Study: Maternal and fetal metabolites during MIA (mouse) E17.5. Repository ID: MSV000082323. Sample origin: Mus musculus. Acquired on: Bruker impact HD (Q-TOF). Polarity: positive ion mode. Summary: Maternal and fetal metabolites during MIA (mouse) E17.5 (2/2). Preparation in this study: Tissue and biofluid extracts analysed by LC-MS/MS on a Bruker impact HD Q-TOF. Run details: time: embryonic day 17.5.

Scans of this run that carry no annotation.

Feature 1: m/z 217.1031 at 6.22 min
217.103	999
158.009	163
194.013	140
135.921	114
133.923	96
185.119	93
151.940	87
192.122	87
195.080	87
94.072	82
212.994	82
151.021	79
193.046	79
192.993	73
181.047	67
183.137	64
174.989	61
97.990	47
140.000	32

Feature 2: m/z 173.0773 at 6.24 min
173.077	999
149.937	182
132.957	159
101.019	84
150.015	66
130.993	64
131.928	50
153.917	50
152.096	43
131.997	41
118.909	39
90.945	36
150.967	32

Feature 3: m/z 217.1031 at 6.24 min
217.104	999
98.975	153
214.971	105
172.074	96
169.945	74
97.065	68
129.993	65
133.935	65
116.986	62
132.960	62
174.989	62
193.963	62
176.121	59
158.991	54
173.987	48
174.948	48

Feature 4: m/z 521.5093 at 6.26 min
498.498	999
507.499	600
392.991	189
296.157	181
519.003	169
187.147	164
210.923	156
224.158	152
474.198	152
519.197	152
321.273	144
442.990	144
119.084	140
418.261	140
193.077	136
503.385	136
142.937	132
132.085	123
145.049	123
180.101	123
450.543	119
195.030	115
241.130	115
502.167	115
147.112	111
377.275	111
442.713	111
518.254	111
176.090	107
229.906	107
300.144	107
312.849	107
365.191	107
425.325	107
507.987	107
154.076	103

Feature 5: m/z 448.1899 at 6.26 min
327.172	999
309.220	136
316.148	133
328.173	133
405.978	122
241.137	119
299.142	119
123.082	112
260.912	102
404.671	102
362.121	99
425.059	99
432.292	95
411.222	92
430.293	92
192.879	88
211.153	88
344.113	88
123.117	85
80.948	82
126.023	82
222.176	82
252.963	82
286.130	82
412.273	82
301.184	78
407.142	78
221.134	75
246.067	75
369.294	75
197.109	71
212.135	71
225.101	71
239.091	71
246.152	71
257.120	71

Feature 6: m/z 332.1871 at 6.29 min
332.187	999
212.110	361
258.112	205
230.120	170
195.087	137
93.077	110
295.230	104
245.821	96
203.949	90
285.083	90
152.105	85
138.086	82
198.140	82
243.141	82
282.980	79
86.004	77
286.185	77
292.129	77
136.113	74
208.165	74
231.124	74
287.052	74
121.011	68
132.007	68
150.068	68
153.095	68
203.137	68
154.117	66
213.106	66
305.114	66
211.209	63
124.003	60
267.223	60
142.018	55
307.046	55
174.993	52

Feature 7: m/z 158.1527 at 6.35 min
158.151	999
102.088	189
121.020	134
138.051	130
133.967	118
98.977	110
106.990	106
74.929	87
116.983	87
98.959	83
116.968	67

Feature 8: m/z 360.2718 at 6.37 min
360.274	999
341.248	349
85.030	258
121.097	195
145.050	189
299.135	170
213.135	160
287.108	148
192.115	141
342.244	126
117.057	107
343.249	107
152.146	104
176.089	104
197.094	101
147.114	97
163.078	94
234.113	94
136.058	91
301.145	88
159.124	85
173.113	85
133.099	82
268.112	82
198.068	79
231.996	79
300.042	79
327.247	79
331.973	79
174.077	75
240.099	75
267.207	75
282.110	75
247.243	69
282.081	69
173.131	66

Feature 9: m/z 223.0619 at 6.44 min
223.062	999
207.031	315
208.035	197
177.092	160
137.983	151
119.088	134
159.004	134
159.054	134
98.977	113
209.010	113
194.985	109
137.028	105
178.964	97
178.050	92
120.081	88
178.123	88
176.019	84
199.999	84
157.970	80
190.995	80
192.997	80
93.069	76
198.977	71
135.043	55

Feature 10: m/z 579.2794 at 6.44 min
556.260	999
538.251	612
557.256	187
520.239	150
539.254	135
502.226	92
503.233	64
558.271	62
441.335	47
559.265	46

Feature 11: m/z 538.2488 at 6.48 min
538.250	999
502.233	275
520.240	184
498.490	150
521.242	122
507.499	91
130.050	88
536.339	88
535.223	83
519.007	75
522.284	59
536.259	59
145.102	55
509.993	54
504.350	48
503.253	45
442.490	44
518.327	42
269.192	41
504.231	41
162.017	41
486.260	37
417.283	35
500.601	33
535.914	33
263.151	31
524.015	30
480.584	29
229.929	28
285.149	28
414.247	28
489.485	28
112.915	27
505.219	27
522.368	27
313.046	26

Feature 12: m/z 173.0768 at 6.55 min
173.077	999
131.928	289
145.071	102
118.915	92
102.996	85
131.997	82
139.017	82
149.955	78
155.970	78
133.926	71
132.065	68
167.974	54

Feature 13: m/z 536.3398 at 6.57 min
536.341	999
399.324	949
502.234	661
497.283	582
518.338	560
187.149	496
418.343	467
520.246	446
417.338	388
397.310	374
192.156	345
480.285	338
533.309	316
127.111	288
379.302	288
175.119	280
284.247	280
400.347	280
148.009	273
285.192	266
436.880	266
520.349	266
455.081	259
485.270	251
287.205	244
509.964	237
519.378	237
75.881	230
121.104	216
157.106	216
242.041	216
342.119	216
487.116	216
511.004	216
211.123	208
223.152	208

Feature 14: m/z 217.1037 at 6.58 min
217.104	999
161.060	155
155.946	140
173.990	140
141.055	113
176.027	102
123.053	98
131.973	98
133.924	98
153.021	94
174.984	83
211.029	79
107.081	72
140.995	68
168.975	68
192.978	68
213.948	64
136.924	49

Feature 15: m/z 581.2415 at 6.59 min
538.247	999
581.238	569
539.255	296
502.227	180
556.258	171
520.251	161
578.280	129
578.310	117
503.237	99
521.229	79
162.134	77
493.441	77
510.218	74
509.213	72
554.750	72
579.287	70
481.305	67
578.239	67
312.002	63
403.942	63
311.242	60
402.264	60
553.246	60
225.098	58
522.246	58
191.175	55
408.214	55
557.274	55
493.221	53
169.174	51
291.313	51
526.187	51
533.509	51
535.086	51
270.126	50
537.998	50

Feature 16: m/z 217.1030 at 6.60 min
217.103	999
133.926	112
176.026	104
193.029	67
106.084	56
136.052	56
193.017	52
204.001	50
74.933	48
98.970	48
116.085	48
140.990	47
158.011	47
153.023	43
210.989	39
153.002	37
157.098	37
199.140	35
177.014	33
175.914	32
197.075	28

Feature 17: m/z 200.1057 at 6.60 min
200.106	999
98.975	138
116.985	130
177.002	116
158.012	112
159.004	101
179.052	81
155.027	75
158.961	75
140.005	70
142.001	66
177.071	57
136.997	53
142.035	50
195.020	50
176.980	44
141.979	42
95.085	40
175.959	40
175.986	40
176.018	37
194.034	37
177.951	35
183.051	35
167.077	31

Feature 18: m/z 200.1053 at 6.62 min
200.106	999
98.977	156
158.020	126
116.984	97
153.015	92
186.959	85
144.959	75
134.960	73
121.097	58
139.988	58
167.082	58
176.972	56
177.958	56
188.960	56
109.047	53
117.953	53
153.990	53
196.026	53
195.014	49
181.156	46
157.978	41

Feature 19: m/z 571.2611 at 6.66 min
571.258	999
553.254	108
560.019	107
107.083	103
185.798	79
518.247	77
114.895	72
554.260	68
257.127	66
437.271	66
205.911	64
274.251	64
235.048	62
486.672	62
512.614	62
228.193	61
308.096	61
523.055	61
209.101	59
278.219	59
293.957	59
331.122	59
435.276	57
496.073	57
147.076	55
331.004	55
358.234	55
377.466	55
429.933	55
540.648	55
84.077	53
237.956	53
458.334	53
473.266	51
538.104	51
538.627	51

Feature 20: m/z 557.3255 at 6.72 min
557.325	999
555.308	256
130.048	142
85.025	122
520.303	104
502.291	101
554.236	91
522.341	82
300.144	74
439.316	66
461.296	66
555.647	65
216.938	63
121.102	61
157.049	61
204.094	61
513.967	61
523.143	61
192.057	59
192.178	59
223.134	59
291.179	59
418.841	59
554.339	59
128.026	57
401.200	57
521.322	57
319.149	55
385.142	55
419.383	55
191.183	53
268.180	53
283.238	53
351.125	51
475.346	51
550.212	51

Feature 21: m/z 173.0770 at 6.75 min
173.076	999
111.997	103
131.929	92
142.105	90
130.058	77
119.055	69
149.020	69
150.016	69
167.971	69
127.110	66
132.001	66
119.997	58
110.099	45
149.938	37

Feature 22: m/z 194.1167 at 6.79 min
194.119	999
135.041	231
158.993	99
149.013	89
152.928	86
152.076	82
97.988	79
148.078	66
83.025	63
170.998	63
80.946	59

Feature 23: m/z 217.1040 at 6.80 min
217.105	999
116.982	139
134.884	126
151.935	106
207.129	94
208.992	82
214.045	82
151.977	79
194.075	79
170.113	77
174.954	74
174.071	67
84.959	64
134.992	64
139.998	54
174.047	49
180.917	49
192.960	45
133.926	42

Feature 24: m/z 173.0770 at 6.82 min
173.075	999
150.016	140
132.002	123
149.937	117
120.042	102
155.112	102
118.909	96
155.976	93
113.031	82
132.961	79
104.996	76
135.018	73
150.899	73
161.976	70
164.954	67
131.931	58
140.998	58
167.972	38

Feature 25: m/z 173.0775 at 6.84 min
173.077	999
131.927	264
126.965	95
149.963	87
149.938	82
130.986	74
119.049	69
130.062	58
90.902	42
150.968	42
150.015	40
168.018	40
133.929	34

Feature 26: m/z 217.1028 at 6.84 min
217.105	999
140.007	124
192.993	109
193.040	109
195.017	109
140.987	103
147.093	100
151.947	100
193.021	100
215.023	100
173.983	97
133.932	91
212.989	81
122.992	72
185.989	72
83.021	69
170.971	69
207.070	69
136.882	66
158.086	66
179.997	63
193.978	60
144.985	57
165.056	57
177.007	51
176.974	45
145.950	39

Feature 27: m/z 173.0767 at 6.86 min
173.078	999
148.996	139
121.010	75
132.004	73
149.961	68
151.943	68
167.955	66
131.924	61
84.938	53
150.012	53
150.970	53
113.962	39

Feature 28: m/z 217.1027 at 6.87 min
217.102	999
135.924	250
163.034	132
141.061	125
195.071	119
176.979	106
157.023	100
182.991	100
193.989	97
98.977	85
192.973	85
133.929	81
155.972	81
192.921	69
131.960	63
180.076	56
193.183	53
193.971	47

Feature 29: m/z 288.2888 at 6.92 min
288.286	999
182.998	168
247.076	149
136.956	138
145.961	123
197.938	119
240.083	116
205.087	108
88.039	104
116.987	97
108.085	93
187.029	93
112.919	86
241.021	86
137.985	82
207.035	82
229.052	82
270.050	78
242.242	75
88.071	67
106.082	67
230.047	67
264.929	63
266.734	60
174.960	48

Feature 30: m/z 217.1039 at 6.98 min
217.104	999
158.015	115
141.002	67
204.115	59
176.970	57
189.122	54
181.156	52
109.103	46
128.058	46
132.966	46
172.991	46
98.974	44
168.944	44
155.968	43
212.985	41
133.925	39
195.015	35
146.962	33
198.970	31
195.809	24
174.984	20

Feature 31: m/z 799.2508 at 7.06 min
641.230	999
355.096	573
337.085	451
642.231	336
623.216	296
356.099	142
624.222	105
799.245	98
325.086	66
300.149	56
184.068	52
265.066	49
257.130	48
331.107	46
570.338	46
643.252	41
755.629	41
311.114	40
792.237	40

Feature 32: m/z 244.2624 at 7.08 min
244.264	999
179.959	123
211.137	113
178.986	97
107.968	91
186.986	84
112.049	74
158.984	71
111.112	68
203.991	68
203.973	61
161.031	52
228.246	36

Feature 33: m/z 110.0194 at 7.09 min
87.003	999
77.998	291
99.012	188
98.013	129
96.010	107
89.008	103

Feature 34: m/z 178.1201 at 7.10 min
178.121	999
158.958	88
134.994	85
83.083	76
149.010	73
159.079	73
167.016	67
119.049	62
155.965	38

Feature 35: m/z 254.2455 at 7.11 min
254.246	999
243.086	114
125.136	107
81.067	104
128.118	104
150.981	101
191.165	94
235.212	94
200.093	88
237.158	88
239.055	84
212.918	81
118.989	78
207.169	78
128.998	71
149.093	71
218.939	71
231.090	71
111.115	68
173.957	68
95.083	58
195.123	58
213.012	58
224.232	58
172.005	52
219.932	52
203.024	49

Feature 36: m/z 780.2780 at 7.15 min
299.138	999
309.119	285
475.168	279
641.232	233
300.140	152
321.121	123
355.096	119
607.251	100
642.240	95
476.175	88
485.154	80
337.083	79
623.219	65
356.097	55
624.226	51
277.129	50
693.989	48
310.123	43
608.250	41

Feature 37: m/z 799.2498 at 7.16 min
641.228	999
355.094	725
337.086	433
642.231	380
623.217	323
624.221	153
299.141	141
711.231	90
356.096	85
799.246	79
325.084	76
343.093	72
711.739	65
331.112	63
643.228	60
625.224	58
338.092	51
627.203	44

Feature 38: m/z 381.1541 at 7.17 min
293.138	999
299.135	721
300.144	469
363.137	339
113.018	304
241.130	274
196.108	252
284.125	248
226.108	230
159.028	221
287.132	204
182.092	182
225.142	174
94.064	161
240.113	161
263.262	161
298.988	161
344.909	161
210.088	156
285.121	156
321.078	156
135.113	148
294.137	148
175.083	143
379.137	143
172.076	139
213.013	139
229.037	135
239.112	135
85.023	130
275.118	130
293.190	130
288.092	126
372.158	126
143.020	122
281.135	122

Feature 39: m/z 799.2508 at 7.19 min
641.227	999
337.084	519
355.098	484
642.235	270
623.219	241
624.213	190
356.098	143
299.135	134
641.131	115
338.097	114
343.096	98
325.086	93
799.253	86
643.224	83
665.231	76
311.107	68
301.080	67
307.076	67
293.093	62
331.097	57
391.219	55
620.316	55
682.745	54
373.108	52
641.091	49
645.216	47
731.981	47
133.096	44
571.329	44
601.404	44
632.344	44
173.125	43
542.978	43
352.235	42
159.097	40
191.029	40

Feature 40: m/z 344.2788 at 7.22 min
344.280	999
85.027	265
282.140	128
285.208	108
247.162	63
241.120	54
301.133	54
283.139	52
240.234	50
264.130	45
290.704	41
95.085	40
125.052	40
130.891	36
318.939	36
163.073	35
174.007	35
264.942	35
222.115	34
234.115	34
293.095	34
305.960	33
325.107	33
286.207	32
184.169	31
283.841	31
326.253	30
193.950	29
247.236	29
266.030	29
312.068	29
77.003	28
304.094	28
325.067	28
113.051	26
243.114	26
